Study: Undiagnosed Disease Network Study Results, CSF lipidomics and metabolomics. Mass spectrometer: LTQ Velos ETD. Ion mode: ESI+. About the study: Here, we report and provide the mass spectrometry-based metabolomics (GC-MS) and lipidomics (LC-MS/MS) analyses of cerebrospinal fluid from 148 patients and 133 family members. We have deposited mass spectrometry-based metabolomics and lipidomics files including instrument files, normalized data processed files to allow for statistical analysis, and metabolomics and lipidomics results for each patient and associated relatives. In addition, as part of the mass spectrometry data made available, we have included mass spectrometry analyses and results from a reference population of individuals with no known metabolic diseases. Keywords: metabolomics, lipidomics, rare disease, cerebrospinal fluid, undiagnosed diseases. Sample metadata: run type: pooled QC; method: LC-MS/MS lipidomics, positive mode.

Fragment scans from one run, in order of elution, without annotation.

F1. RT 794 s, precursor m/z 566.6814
strong (>30%): 508.5450
medium (5-30%): 549.4697 507.4336 548.4151 481.1875 346.9604 506.4690 481.9975 522.3544
weak (<5%): 226.1609

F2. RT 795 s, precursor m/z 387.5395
strong (>30%): 331.1160 369.2768 327.2151 313.2424 329.0208 370.2234 351.2584
medium (5-30%): 330.0129 327.9519 301.8736

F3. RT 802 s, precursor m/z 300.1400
strong (>30%): 283.1714 282.2427
medium (5-30%): 239.7704 285.2706 241.1040 242.1051 203.0081 106.1073 125.1445 219.0056

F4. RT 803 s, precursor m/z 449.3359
strong (>30%): 390.8192 431.3574 389.1463 141.1763 290.1827 291.1895
medium (5-30%): 363.9463 142.1797 390.1816 308.1815

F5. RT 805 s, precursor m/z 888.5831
strong (>30%): 804.0675 852.3948 831.1063 800.5110 870.6360 830.2417 803.0185 844.5533 828.6493 869.8913

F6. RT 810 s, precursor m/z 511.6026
strong (>30%): 141.0126 488.0308 188.7938 160.0137 110.1124 328.2582 220.9686 198.1297

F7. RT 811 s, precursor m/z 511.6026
strong (>30%): 451.3701 493.3570 453.4097
medium (5-30%): 494.4108 503.1119 452.2186 311.3816 475.3351 426.9048 454.2982

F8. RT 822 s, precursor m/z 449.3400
strong (>30%): 147.1337 415.9292 148.1597 449.3341 431.2744
medium (5-30%): 149.1399 391.0055 142.1491 432.4318 290.2736

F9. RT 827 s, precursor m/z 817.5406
strong (>30%): 282.9514 535.4172
medium (5-30%): 557.4207
weak (<5%): 575.4128 264.9813 547.2221 799.4736

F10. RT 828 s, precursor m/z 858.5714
strong (>30%): 521.0599 598.3657 840.5304 822.5731 802.4382 801.2670
medium (5-30%): 774.0948 304.8958 815.1235 773.1943

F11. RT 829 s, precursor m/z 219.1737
strong (>30%): 135.1473 203.1147 159.0456 149.1317 121.1555 201.2124
medium (5-30%): 178.1012 173.1586 191.0966 172.0800

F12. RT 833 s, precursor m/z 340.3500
strong (>30%): 322.3667 323.3360 304.3521 305.3348
weak (<5%): 269.3344 111.0958 213.1756 114.0824 125.1029 123.1539

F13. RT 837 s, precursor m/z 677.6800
strong (>30%): 339.3406 338.3406 340.3423
weak (<5%): 322.3561 661.5357 659.4248 592.0912 593.1862 323.3891

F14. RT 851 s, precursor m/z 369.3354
strong (>30%): 313.3032
medium (5-30%): 295.2667 95.1075 97.1135 109.1241 111.0969 123.0922 81.0960 277.2507 137.1147

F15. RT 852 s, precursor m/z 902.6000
strong (>30%): 800.5037 844.5612 857.6415
medium (5-30%): 817.3521 843.6255 866.5892 818.3118 845.5078 801.5809 884.5516

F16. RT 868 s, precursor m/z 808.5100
strong (>30%): 808.5139
medium (5-30%): 371.1766 370.1735 589.3443 590.3471 152.0067
weak (<5%): 372.1794 219.1743 241.1563 588.3409

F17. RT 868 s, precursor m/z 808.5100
strong (>30%): 808.5023 589.3817 590.3176
medium (5-30%): 370.1740 371.1424 588.4113 372.1407
weak (<5%): 241.1204 242.1413

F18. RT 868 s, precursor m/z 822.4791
strong (>30%): 766.3982 604.2709 822.4836
medium (5-30%): 518.3115 386.1763 548.3311
weak (<5%): 300.1523 804.6922 805.6206 343.1495

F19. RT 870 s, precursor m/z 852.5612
strong (>30%): 765.5286 834.4549 634.3474
medium (5-30%): 639.5977 465.1046 791.7289 808.5515 796.5421 794.6119 764.4623

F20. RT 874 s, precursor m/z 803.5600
strong (>30%): 219.1416 220.1549 786.4741
medium (5-30%): 221.1711 730.4182 785.2471 203.1063
weak (<5%): 204.1751 560.9936 729.5504

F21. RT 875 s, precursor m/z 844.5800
strong (>30%): 732.5779 626.3186 786.4961 587.5143 760.1516 528.4641 728.2415 762.3932 547.6721 747.2224

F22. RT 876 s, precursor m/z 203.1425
strong (>30%): 143.0988 185.2157 161.1277 175.1577 147.1743
medium (5-30%): 161.9691 188.1695 187.1653 121.0979 157.0328

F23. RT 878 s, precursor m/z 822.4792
strong (>30%): 604.2668 822.4880 766.5128
medium (5-30%): 794.5984 518.3806 386.0965 764.2626 588.4340
weak (<5%): 548.2880 737.3932

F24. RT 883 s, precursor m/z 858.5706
strong (>30%): 840.4871 773.2398 640.3330 814.4416 799.3595 822.5393 798.2819 800.3654
medium (5-30%): 815.8378 802.6918

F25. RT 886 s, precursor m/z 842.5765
strong (>30%): 786.5020 757.1196 784.2914 824.4257 758.0520 825.3831 782.9023 785.0709 806.3197 781.9256

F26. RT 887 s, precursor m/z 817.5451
strong (>30%): 219.1741
medium (5-30%): 283.0197 179.1057 185.9664 733.6075 154.1479 392.3039
weak (<5%): 774.8815 328.0485 799.5007

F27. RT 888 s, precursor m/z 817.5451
strong (>30%): 219.0813 744.3625
medium (5-30%): 688.3658 632.3788 743.1707 520.0845 203.0843 179.1827
weak (<5%): 576.1497 800.6696

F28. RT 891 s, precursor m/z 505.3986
strong (>30%): 497.0032 505.3911 488.2843 206.1380 487.2823 207.0903 447.2187
medium (5-30%): 445.2118 419.9356 407.2248

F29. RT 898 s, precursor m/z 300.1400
strong (>30%): 283.2274 282.1197 241.1686
medium (5-30%): 242.2254 281.2734 245.1597 277.0289 213.2384 240.0837 257.9763

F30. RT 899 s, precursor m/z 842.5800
strong (>30%): 842.5736 533.2933
medium (5-30%): 758.0532 824.3749 757.1512 806.3374 782.5485 479.2037 430.3550 784.5795

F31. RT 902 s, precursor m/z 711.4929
strong (>30%): 711.4857 119.0853
medium (5-30%): 125.9115 232.1565 693.3204 130.8722 421.4243 619.1744 621.1317 316.6640

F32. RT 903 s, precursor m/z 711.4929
strong (>30%): 653.4238 625.9114 693.5118 652.8120 651.5453 627.0239 694.3415 650.6246 655.5902 679.2615

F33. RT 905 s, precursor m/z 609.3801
strong (>30%): 363.1718
medium (5-30%): 307.1086 419.2347 135.0800 327.0583 561.0046 579.4538 172.7951 547.7311 131.1075

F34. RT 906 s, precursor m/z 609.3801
strong (>30%): 475.1448 419.2547 553.3129
medium (5-30%): 591.4425 363.2533 551.3484 549.2362 592.4370 469.4075 574.5096

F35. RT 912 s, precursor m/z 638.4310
strong (>30%): 582.1767 548.5066
medium (5-30%): 630.1538 619.9454 552.8436 581.1931 580.3777 578.2726 547.6447 470.2205

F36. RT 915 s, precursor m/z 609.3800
strong (>30%): 475.3324 419.2402 592.3240 553.3184 549.3446 550.3636 511.0617
medium (5-30%): 551.3741 591.4693 523.3408

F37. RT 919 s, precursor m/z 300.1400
strong (>30%): 283.1578 282.1669
medium (5-30%): 258.2696 199.9250 168.1201 243.2904 254.2115 152.1453 271.1660 228.2316

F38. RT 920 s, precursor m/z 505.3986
strong (>30%): 497.2095 487.4800 488.2952 445.1652 469.3889
medium (5-30%): 467.8405 365.0338 421.0292 370.8598 446.0854

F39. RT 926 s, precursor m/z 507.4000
strong (>30%): 489.2818 447.0704 448.3236 498.8201 395.0988
medium (5-30%): 422.8302 471.0378 449.2626 225.0688 490.4447

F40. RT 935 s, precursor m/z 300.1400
strong (>30%): 283.2050 282.1584
medium (5-30%): 240.0894 241.0269 254.1955 229.2390 232.0988 199.0908 198.2233 275.0848

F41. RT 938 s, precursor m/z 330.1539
strong (>30%): 312.3265 186.1009 270.2809 207.1137 268.2614 244.9245
medium (5-30%): 269.3180 311.2424 237.2628 255.7135

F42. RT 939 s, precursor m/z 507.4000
strong (>30%): 489.2350 448.3065 384.4122 499.0922 447.2152 471.1792 464.3964 449.2690
medium (5-30%): 421.9987 394.9803

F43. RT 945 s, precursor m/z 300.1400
strong (>30%): 283.1913 282.1472
medium (5-30%): 200.1168 241.9901 240.7271 255.2269 194.1496 273.0050 225.0944 270.1631

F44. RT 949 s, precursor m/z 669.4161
strong (>30%): 613.2808 611.2557
medium (5-30%): 609.3130 652.1393 651.3222 611.9636 518.6199 584.8058 557.4362 660.1058

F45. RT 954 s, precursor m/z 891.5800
strong (>30%): 799.5151 219.1463 831.3921 806.4673 564.4618 855.4357
medium (5-30%): 743.4368 632.4916 832.4550 874.4625

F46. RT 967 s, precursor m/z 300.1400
strong (>30%): 283.0841 282.0753 240.0816 241.1714
medium (5-30%): 212.0680 263.7342 265.0982 215.9880 200.0587 132.9289

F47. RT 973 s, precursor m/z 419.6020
strong (>30%): 100.1119
medium (5-30%): 119.1289
weak (<5%): 415.8818

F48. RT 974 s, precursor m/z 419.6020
strong (>30%): 346.5438
medium (5-30%): 100.1389 345.5577
weak (<5%): 347.2278

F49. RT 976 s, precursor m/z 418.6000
strong (>30%): 345.7806
medium (5-30%): 344.7400 347.2585

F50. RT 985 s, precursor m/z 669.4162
strong (>30%): 499.2390 555.3015
medium (5-30%): 556.3063 500.2432 611.3658 613.2703 612.3715 443.1571 369.1806 183.1271

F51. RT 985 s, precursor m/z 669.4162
strong (>30%): 611.4169 613.3447
medium (5-30%): 584.4077
weak (<5%): 557.2418 651.5019 606.3123 585.3693 609.3655 624.3826 365.1681

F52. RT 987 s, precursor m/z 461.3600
strong (>30%): 289.1971 141.1733 303.0902 155.1231 85.1056 99.0772
medium (5-30%): 307.1261 321.1816 149.0445
weak (<5%): 301.3244

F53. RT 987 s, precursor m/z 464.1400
strong (>30%): 343.0150 361.0259
medium (5-30%): 404.3203 342.0162 431.0892 149.0450 341.0165 360.0290 359.0310
weak (<5%): 430.2176

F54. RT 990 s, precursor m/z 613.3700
strong (>30%): 501.2454 500.2426
medium (5-30%): 557.3085 445.1835 444.1799 556.3048 499.2382
weak (<5%): 613.3705

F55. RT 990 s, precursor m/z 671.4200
strong (>30%): 612.4291
medium (5-30%): 613.5353 611.3752 615.3503 614.3217 586.1519 654.3456 635.2606 653.3227 553.2396

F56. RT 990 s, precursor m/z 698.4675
strong (>30%): 499.2383 555.3005
medium (5-30%): 611.3608 311.2913 443.1627 324.9733 460.2909 401.0031 548.1639 587.6909

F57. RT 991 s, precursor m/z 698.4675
strong (>30%): 611.2923
medium (5-30%): 681.3611
weak (<5%): 612.0697 638.2255 680.0878 639.9221 453.3914 640.8140 656.6052

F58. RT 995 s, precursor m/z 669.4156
strong (>30%): 611.4103 613.4045
medium (5-30%): 369.3431 612.2305 403.2755
weak (<5%): 567.5779 584.3575 638.5487 661.0565 480.0002

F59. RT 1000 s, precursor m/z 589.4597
strong (>30%): 531.3397 571.4149 469.3339
medium (5-30%): 529.1121 504.9664 553.2219 323.1123 504.0414 580.6737 473.2794

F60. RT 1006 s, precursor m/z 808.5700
strong (>30%): 650.4780 649.5347
medium (5-30%): 621.4653 666.4678 184.0486 648.6204 537.3490 762.6148
weak (<5%): 606.4545 620.5148
